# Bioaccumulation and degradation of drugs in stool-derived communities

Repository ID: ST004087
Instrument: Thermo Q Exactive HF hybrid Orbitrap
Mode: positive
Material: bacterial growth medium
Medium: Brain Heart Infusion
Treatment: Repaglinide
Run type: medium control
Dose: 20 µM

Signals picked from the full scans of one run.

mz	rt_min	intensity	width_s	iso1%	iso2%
429.234	2.60	4.6e5	3	-	-
378.169	2.60	4.3e5	2	-	-
227.139	2.60	4.0e5	3	-	-
229.129	2.60	3.4e5	2	-	-
197.090	2.61	3.9e6	2	-	-
129.102	2.61	3.2e6	2	-	-
454.266	2.61	2.6e6	2	25	-
391.197	2.61	1.6e6	2	-	-
373.208	2.61	1.4e6	5	-	-
148.043	2.61	1.2e6	2	-	-
368.229	2.61	9.7e5	4	-	-
157.097	2.61	9.1e5	2	-	-
403.219	2.61	8.9e5	5	-	-
337.161	2.61	8.5e5	2	-	-
349.208	2.61	8.5e5	2	-	-
326.169	2.61	6.8e5	6	-	-
764.916	2.61	6.2e5	4	-	-
395.203	2.61	6.1e5	3	-	-
417.191	2.61	5.2e5	2	-	-
527.319	2.61	5.0e5	3	-	-
240.134	2.61	4.8e5	2	-	-
284.161	2.61	4.3e5	2	-	-
365.192	2.61	4.1e5	3	-	-
377.192	2.61	3.9e5	3	-	-
431.250	2.61	3.7e5	4	-	-
739.434	2.61	3.6e5	2	-	-
557.330	2.61	3.6e5	3	-	-
283.127	2.62	4.3e6	4	13	-
245.077	2.62	4.2e6	2	12	-
387.271	2.62	3.0e6	2	17	-
401.287	2.62	2.6e6	5	-	-
304.187	2.62	2.4e6	2	-	-
603.314	2.62	2.3e6	4	39	-
385.219	2.62	2.3e6	2	-	-
578.249	2.62	2.0e6	2	33	-
302.171	2.62	1.7e6	3	-	-
366.177	2.62	1.0e6	2	-	-
594.324	2.62	9.3e5	2	-	-
298.137	2.62	9.0e5	4	-	-
355.198	2.62	9.0e5	2	-	-
447.244	2.62	8.7e5	2	-	-
405.180	2.62	7.0e5	2	-	-
471.220	2.62	6.8e5	2	-	-
568.273	2.62	6.6e5	2	-	-
513.303	2.62	6.1e5	2	-	-
401.239	2.62	5.9e5	3	-	-
446.261	2.62	5.7e5	3	-	-
417.234	2.62	5.6e5	9	-	-
776.426	2.62	5.5e5	2	131	-
310.140	2.62	5.4e5	5	-	-
210.076	2.62	5.4e5	2	-	-
288.119	2.62	5.1e5	3	-	-
821.386	2.62	3.7e5	2	-	-
217.082	2.63	4.0e6	2	-	-
127.050	2.63	2.6e6	2	-	-
258.145	2.63	2.4e6	2	-	-
351.176	2.63	2.0e6	4	21	-
407.229	2.63	2.0e6	3	22	-
336.159	2.63	1.3e6	2	-	-
506.298	2.63	1.2e6	4	31	-
213.123	2.63	1.2e6	4	-	-
285.144	2.63	9.8e5	4	-	-
112.100	2.63	8.7e5	2	-	-
477.219	2.63	8.3e5	1	-	-
632.322	2.63	8.1e5	2	-	-
65.285	2.63	7.4e5	3	-	-
521.282	2.63	7.2e5	2	-	-
520.298	2.63	7.1e5	2	-	-
413.239	2.63	7.0e5	4	-	-
409.182	2.63	6.9e5	3	-	-
435.271	2.63	5.7e5	4	-	-
381.187	2.63	5.6e5	6	-	-
65.286	2.63	5.5e5	3	-	-
314.135	2.63	5.3e5	2	-	-
663.382	2.63	4.5e5	3	-	-
122.081	2.63	4.5e5	2	-	-
501.292	2.63	4.1e5	2	-	-
231.170	2.63	3.9e5	5	-	-
376.154	2.63	3.9e5	2	-	-
149.060	2.63	3.5e5	19	-	-
388.219	2.63	3.4e5	2	-	-
358.141	2.63	3.3e5	2	-	-
148.061	2.63	3.1e5	3	-	-
252.109	2.63	4.1e6	4	10	-
247.140	2.63	2.2e6	2	-	-
763.914	2.63	1.9e6	3	63	-
321.185	2.63	9.3e5	6	-	-
600.267	2.63	8.4e5	2	-	-
408.198	2.63	8.3e5	4	-	-
152.071	2.63	8.1e5	2	-	-
256.129	2.63	6.5e5	4	-	-
329.145	2.63	6.2e5	4	-	-
464.271	2.63	4.5e5	2	-	-
785.439	2.63	3.3e5	2	-	-
367.171	2.63	3.3e5	2	-	-
356.193	2.63	3.3e5	2	-	-
498.292	2.63	3.2e5	2	-	-
290.171	2.64	4.2e6	6	17	-
279.137	2.64	4.1e6	2	-	-
856.441	2.64	3.7e6	2	46	-
303.145	2.64	3.7e6	2	-	-
169.097	2.64	3.7e6	3	-	-
277.085	2.64	3.0e6	2	-	-
578.285	2.64	2.6e6	2	29	-
761.436	2.64	1.3e6	2	70	-
518.246	2.64	9.7e5	2	-	-
878.423	2.64	8.0e5	2	-	-
265.121	2.64	6.4e5	2	-	-
342.155	2.64	4.7e5	2	-	-
382.244	2.64	4.7e5	2	-	-
534.259	2.64	4.4e5	2	-	-
444.209	2.64	3.5e5	3	-	-
556.309	2.64	3.5e5	2	-	-
337.679	2.65	2.7e6	2	32	-
436.216	2.65	2.2e6	6	-	-
280.091	2.65	1.4e6	2	-	-
310.167	2.65	1.0e6	5	50	-
341.182	2.65	8.6e5	2	-	-
393.249	2.65	8.1e5	2	-	-
430.302	2.65	7.0e5	4	-	-
280.129	2.65	5.8e5	2	-	-
241.082	2.65	5.7e5	2	-	-
484.324	2.65	5.2e5	7	-	-
171.113	2.65	5.1e5	4	-	-
535.251	2.65	5.0e5	2	-	-
626.869	2.65	4.8e5	2	-	-
848.929	2.65	4.8e5	2	-	-
145.097	2.65	4.6e5	2	-	-
465.202	2.65	4.4e5	2	-	-
352.151	2.65	3.4e5	2	-	-
173.128	2.65	3.4e5	7	-	-
276.155	2.65	4.5e6	5	12	-
237.090	2.65	3.8e6	2	-	-
504.246	2.65	1.8e6	2	29	-
329.182	2.65	1.4e6	6	-	-
130.050	2.65	1.4e6	6	-	-
194.165	2.65	1.3e6	2	-	-
198.074	2.65	1.1e6	2	-	-
447.227	2.65	1.1e6	3	-	-
259.129	2.65	9.5e5	3	-	-
433.193	2.65	9.0e5	2	-	-
74.927	2.65	8.6e5	3	-	-
201.123	2.65	8.4e5	7	-	-
171.076	2.65	6.9e5	3	-	-
400.198	2.65	6.5e5	2	-	-
147.076	2.65	6.1e5	3	-	-
114.103	2.65	6.0e5	4	-	-
65.039	2.65	6.0e5	3	-	-
211.105	2.65	5.8e5	2	-	-
340.198	2.65	5.6e5	3	-	-
519.314	2.65	5.6e5	2	-	-
507.212	2.65	5.5e5	2	-	-
355.161	2.65	5.1e5	2	-	-
251.223	2.65	5.0e5	2	-	-
385.073	2.65	5.0e5	2	-	-
272.172	2.65	4.9e5	2	-	-
687.403	2.65	4.6e5	2	-	-
74.928	2.65	4.5e5	2	-	-
65.040	2.65	4.4e5	2	-	-
320.124	2.65	4.4e5	2	-	-
107.061	2.65	4.2e5	2	-	-
557.276	2.65	4.1e5	2	-	-
513.339	2.65	3.9e5	2	-	-
444.318	2.65	3.2e5	6	-	-
239.103	2.66	4.3e6	3	13	-
130.086	2.66	2.8e6	2	-	-
112.076	2.66	2.5e6	2	-	-
619.327	2.66	2.0e6	4	46	-
133.074	2.66	2.0e6	2	-	-
347.156	2.66	1.9e6	2	-	-
158.081	2.66	1.8e6	2	-	-
391.230	2.66	1.7e6	2	-	-
559.320	2.66	1.5e6	2	-	-
528.266	2.66	1.5e6	2	-	-
84.081	2.66	1.2e6	4	-	-
400.219	2.66	1.2e6	6	-	-
104.582	2.66	9.9e5	2	-	-
263.148	2.66	9.3e5	4	-	-
445.229	2.66	8.4e5	3	-	-
216.098	2.66	8.4e5	2	-	-
852.498	2.66	8.3e5	2	-	-
300.166	2.66	8.3e5	2	-	-
254.186	2.66	7.9e5	2	-	-
114.066	2.66	7.2e5	4	-	-
435.245	2.66	7.1e5	4	-	-
547.251	2.66	6.7e5	2	-	-
234.145	2.66	5.9e5	2	-	-
466.207	2.66	5.8e5	3	-	-
350.174	2.66	5.6e5	2	-	-
315.155	2.66	5.3e5	3	-	-
318.130	2.66	4.9e5	2	-	-
402.291	2.66	4.7e5	3	-	-
168.585	2.66	4.3e5	3	-	-
129.055	2.66	4.2e5	4	-	-
204.087	2.66	4.1e5	2	-	-
177.088	2.66	3.8e5	2	-	-
143.118	2.66	3.7e5	2	-	-
201.087	2.66	3.6e5	2	-	-
136.022	2.66	3.4e5	8	-	-
591.336	2.66	3.3e5	4	-	-
